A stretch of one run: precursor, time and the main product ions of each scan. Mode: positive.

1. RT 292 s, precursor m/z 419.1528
# MAJOR (25-100%)
419.1473
# MINOR (0-5%)
347.2033

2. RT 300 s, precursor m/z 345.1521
# MAJOR (25-100%)
345.1526
# MODERATE (5-25%)
273.1668
# MINOR (0-5%)
151.0748 274.1704

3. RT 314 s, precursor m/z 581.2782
# MAJOR (25-100%)
291.1317

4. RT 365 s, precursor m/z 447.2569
# MAJOR (25-100%)
447.2553
# MODERATE (5-25%)
323.1744
# MINOR (0-5%)
389.2500

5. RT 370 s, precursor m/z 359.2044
# MAJOR (25-100%)
359.2028
# MINOR (0-5%)
287.1823

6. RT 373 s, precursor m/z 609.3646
# MAJOR (25-100%)
359.1959 484.2788
# MODERATE (5-25%)
206.4801

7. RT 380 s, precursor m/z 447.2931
# MAJOR (25-100%)
447.2946
# MODERATE (5-25%)
447.2043

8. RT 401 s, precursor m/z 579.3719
# MAJOR (25-100%)
579.3704
# MODERATE (5-25%)
578.3576

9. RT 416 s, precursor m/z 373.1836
# MAJOR (25-100%)
373.1821
# MINOR (0-5%)
357.2780

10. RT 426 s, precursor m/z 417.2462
# MAJOR (25-100%)
417.2512
# MINOR (0-5%)
167.0691 216.1048 371.2475

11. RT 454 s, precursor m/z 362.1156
# MAJOR (25-100%)
361.0032 361.1018 362.0144 362.0984
# MODERATE (5-25%)
362.1749 362.2094
# MINOR (0-5%)
362.2700

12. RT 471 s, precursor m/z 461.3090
# MAJOR (25-100%)
461.3078
# MODERATE (5-25%)
460.2566

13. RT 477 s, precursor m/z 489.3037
# MAJOR (25-100%)
489.3007

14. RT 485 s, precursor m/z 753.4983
# MAJOR (25-100%)
753.4939

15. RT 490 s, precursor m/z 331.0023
# MAJOR (25-100%)
330.2329
# MODERATE (5-25%)
331.0542 331.2058 331.2344
# MINOR (0-5%)
331.1038 331.1346

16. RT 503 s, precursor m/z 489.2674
# MAJOR (25-100%)
489.2655
# MODERATE (5-25%)
489.3352

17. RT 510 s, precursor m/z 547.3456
# MAJOR (25-100%)
547.3439

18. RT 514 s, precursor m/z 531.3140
# MAJOR (25-100%)
531.3113

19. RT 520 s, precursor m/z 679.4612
# MAJOR (25-100%)
679.4584

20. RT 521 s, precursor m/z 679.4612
# MAJOR (25-100%)
679.4576

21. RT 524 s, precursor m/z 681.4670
# MAJOR (25-100%)
680.4607 681.4635
# MINOR (0-5%)
680.5582 681.5616 681.6077

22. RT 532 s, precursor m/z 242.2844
# MAJOR (25-100%)
242.2837
# MINOR (0-5%)
225.1268

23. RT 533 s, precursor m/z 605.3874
# MAJOR (25-100%)
605.3859

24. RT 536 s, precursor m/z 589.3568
# MAJOR (25-100%)
589.3528

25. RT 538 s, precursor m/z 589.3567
# MAJOR (25-100%)
589.3533

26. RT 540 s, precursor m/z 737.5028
# MAJOR (25-100%)
737.4995

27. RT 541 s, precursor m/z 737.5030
# MAJOR (25-100%)
737.4996
# MINOR (0-5%)
737.6157 737.6622

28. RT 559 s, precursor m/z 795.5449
# MAJOR (25-100%)
795.5410

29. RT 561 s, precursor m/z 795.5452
# MAJOR (25-100%)
795.5408
# MINOR (0-5%)
795.7235

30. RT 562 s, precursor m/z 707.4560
# MAJOR (25-100%)
707.4524
# MINOR (0-5%)
707.6056

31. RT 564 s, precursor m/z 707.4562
# MAJOR (25-100%)
707.4525
# MINOR (0-5%)
707.6058

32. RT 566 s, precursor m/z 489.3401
# MAJOR (25-100%)
489.3382
# MINOR (0-5%)
321.1285

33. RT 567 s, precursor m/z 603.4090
# MAJOR (25-100%)
603.4062
# MINOR (0-5%)
561.3596

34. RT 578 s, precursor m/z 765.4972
# MAJOR (25-100%)
765.4944
# MINOR (0-5%)
765.6132 765.6678

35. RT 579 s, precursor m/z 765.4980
# MAJOR (25-100%)
765.4943
# MINOR (0-5%)
765.6674

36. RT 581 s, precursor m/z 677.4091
# MAJOR (25-100%)
677.4055
# MINOR (0-5%)
184.0728

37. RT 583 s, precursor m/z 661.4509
# MAJOR (25-100%)
661.4477
# MINOR (0-5%)
619.3979

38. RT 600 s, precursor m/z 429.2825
# MAJOR (25-100%)
311.2945

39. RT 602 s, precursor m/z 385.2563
# MAJOR (25-100%)
385.2531
# MINOR (0-5%)
353.2500 368.3863

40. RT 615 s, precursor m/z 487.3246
# MAJOR (25-100%)
487.3105 487.3535
# MINOR (0-5%)
487.4465

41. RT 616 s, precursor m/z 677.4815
# MAJOR (25-100%)
677.4781

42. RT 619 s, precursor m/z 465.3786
# MAJOR (25-100%)
202.8975

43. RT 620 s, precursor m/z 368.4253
# MAJOR (25-100%)
368.4241

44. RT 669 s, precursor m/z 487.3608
# MAJOR (25-100%)
486.3834 487.3582

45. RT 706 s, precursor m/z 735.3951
# MAJOR (25-100%)
735.3888
# MINOR (0-5%)
59.0134 59.0810 81.9069 167.9797 184.0720 185.9896 283.2628 311.2924 413.2035 478.2259 500.3930 615.4370 616.4360

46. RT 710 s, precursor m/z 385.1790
# MAJOR (25-100%)
385.1381 385.1830 385.2916
# MODERATE (5-25%)
384.1366
# MINOR (0-5%)
384.0000 384.2716 384.3177 384.3621

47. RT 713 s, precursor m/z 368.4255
# MAJOR (25-100%)
368.1074 368.4238
# MINOR (0-5%)
367.0973

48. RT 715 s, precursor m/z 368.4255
# MAJOR (25-100%)
368.1073 368.4240
# MINOR (0-5%)
367.0978

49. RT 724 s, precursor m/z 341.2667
# MAJOR (25-100%)
341.2649
# MODERATE (5-25%)
341.0925 341.2312
# MINOR (0-5%)
340.0850 340.3924 341.3902

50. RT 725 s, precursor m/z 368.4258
# MAJOR (25-100%)
368.4242
# MODERATE (5-25%)
368.1068
# MINOR (0-5%)
367.0984

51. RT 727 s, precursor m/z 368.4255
# MAJOR (25-100%)
368.4238
# MODERATE (5-25%)
368.1061
# MINOR (0-5%)
367.0987

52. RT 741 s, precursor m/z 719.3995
# MAJOR (25-100%)
719.3952
# MINOR (0-5%)
599.4484 600.4395

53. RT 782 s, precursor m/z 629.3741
# MAJOR (25-100%)
629.3712

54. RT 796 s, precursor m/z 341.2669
# MAJOR (25-100%)
341.0926 341.2648
# MODERATE (5-25%)
341.2316
# MINOR (0-5%)
340.0854 340.3924

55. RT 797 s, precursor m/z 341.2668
# MAJOR (25-100%)
341.0925 341.2647
# MODERATE (5-25%)
341.2314
# MINOR (0-5%)
340.0847 340.3920

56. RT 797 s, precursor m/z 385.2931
# MAJOR (25-100%)
385.1432 385.2914
# MINOR (0-5%)
384.1342

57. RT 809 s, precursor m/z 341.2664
# MAJOR (25-100%)
341.0928 341.2651
# MODERATE (5-25%)
341.2330
# MINOR (0-5%)
340.0854 340.3926

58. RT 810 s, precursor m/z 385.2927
# MAJOR (25-100%)
385.1427 385.2913
# MINOR (0-5%)
384.1338 385.2552

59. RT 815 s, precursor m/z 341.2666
# MAJOR (25-100%)
341.2646
# MODERATE (5-25%)
341.0922 341.2314
# MINOR (0-5%)
340.0821 340.3920

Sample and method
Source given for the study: environmental samples
Instrument: LTQ Orbitrap Elite
Study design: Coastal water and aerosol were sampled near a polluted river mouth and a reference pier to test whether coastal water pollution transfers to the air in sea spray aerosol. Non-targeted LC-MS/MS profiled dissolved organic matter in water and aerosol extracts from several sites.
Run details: latitude and longitude as deposited: 32.55 N, 117.08 W; site: Tijuana River; material: seawater or river water; setting: river water (Tijuana River); method: LC-MS/MS positive mode, LTQ Orbitrap Elite; extract: PPL solid-phase extraction
Dataset: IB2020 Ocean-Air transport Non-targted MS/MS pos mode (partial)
